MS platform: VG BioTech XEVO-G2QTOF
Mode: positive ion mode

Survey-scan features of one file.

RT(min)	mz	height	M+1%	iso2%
0.93	161.092	4.5e2	-	-
0.93	429.935	9.9e2	-	-
0.93	323.072	7.1e2	-	-
0.93	591.987	6.6e2	49	-
0.93	495.025	5.1e2	-	-
0.93	293.063	3.8e2	-	-
0.93	231.025	6.2e2	-	-
0.93	291.046	5.3e2	-	-
0.93	128.043	4.7e2	-	-
0.93	323.077	5.8e2	-	-
0.93	255.108	5.3e2	-	-
0.93	476.165	4.0e2	-	-
0.93	723.204	3.6e2	-	-
0.94	603.143	6.3e2	28	-
0.94	337.090	5.8e2	-	-
0.94	354.106	4.8e2	-	-
0.94	426.047	4.3e2	-	-
0.94	95.049	9.7e2	-	-
0.94	175.108	5.8e2	-	-
0.94	652.230	4.0e2	-	-
0.94	476.151	3.6e2	-	-
0.94	231.023	5.4e2	-	-
0.94	523.188	4.4e2	-	-
0.94	482.105	4.0e2	-	-
0.94	351.069	3.9e2	-	-
0.94	146.115	3.7e2	-	-
0.94	121.027	3.6e2	-	-
0.94	652.242	3.6e2	-	-
0.94	187.107	8.6e2	-	-
0.94	837.111	5.8e2	-	-
0.94	83.049	4.7e2	-	-
0.94	361.132	4.4e2	-	-
0.95	174.039	1.1e3	-	-
0.95	204.086	9.2e2	-	-
0.95	525.170	4.9e2	60	-
0.95	739.158	4.8e2	-	-
0.95	784.206	4.7e2	-	-
0.95	837.152	3.9e2	-	-
0.95	487.163	3.8e2	-	-
0.95	836.132	9.7e2	-	-
0.95	603.157	6.3e2	-	-
0.95	121.028	5.0e2	-	-
0.95	656.073	3.7e2	-	-
0.95	133.141	1.0e3	-	-
0.95	101.059	5.4e2	-	-
0.95	945.266	4.6e2	-	-
0.95	460.191	3.8e2	-	-
0.95	544.136	9.7e2	-	-
0.95	505.176	7.8e2	-	-
0.95	271.081	7.7e2	-	-
0.95	262.039	5.6e2	-	-
0.95	141.018	4.9e2	-	-
0.95	900.206	4.4e2	-	-
0.95	186.076	4.0e2	-	-
0.95	205.118	4.0e2	-	-
0.95	182.081	3.9e2	-	-
0.95	838.130	3.6e2	55	-
0.95	576.099	1.0e3	-	-
0.95	99.044	8.1e2	-	-
0.95	541.140	7.6e2	-	-
0.95	158.117	7.5e2	-	-
0.95	124.038	6.6e2	-	-
0.95	344.131	6.5e2	-	-
0.95	370.079	5.8e2	-	-
0.95	482.112	5.7e2	-	-
0.95	476.159	5.5e2	-	-
0.95	307.097	4.7e2	-	-
0.95	945.284	4.0e2	-	-
0.95	245.112	3.9e2	-	-
0.95	243.027	3.7e2	-	-
0.95	174.112	3.7e2	-	-
0.96	494.011	7.0e2	-	-
0.96	294.001	6.6e2	-	-
0.96	705.185	4.6e2	-	-
0.96	291.047	4.4e2	-	-
0.96	646.250	4.1e2	-	-
0.96	199.061	3.9e2	-	-
0.96	323.073	3.6e2	-	-
0.96	674.072	3.5e2	-	-
0.96	157.012	9.8e2	-	-
0.96	326.115	8.0e2	-	-
0.96	143.033	7.7e2	-	-
0.96	686.253	5.3e2	-	-
0.96	153.078	4.7e2	-	-
0.96	70.065	4.5e2	-	-
0.96	117.057	3.5e2	-	-
0.96	545.134	6.4e2	-	-
0.96	124.040	6.2e2	-	-
0.96	146.117	3.9e2	-	-
0.96	652.234	3.8e2	-	-
0.96	577.105	3.7e2	-	-
0.96	836.115	8.5e2	-	-
0.96	175.106	8.0e2	-	-
0.96	231.096	5.4e2	-	-
0.96	739.146	4.4e2	-	-
0.96	177.037	4.0e2	-	-
0.96	558.088	1.0e3	-	-
0.96	337.090	9.1e2	-	-
0.96	305.998	7.2e2	-	-
0.96	354.105	5.3e2	-	-
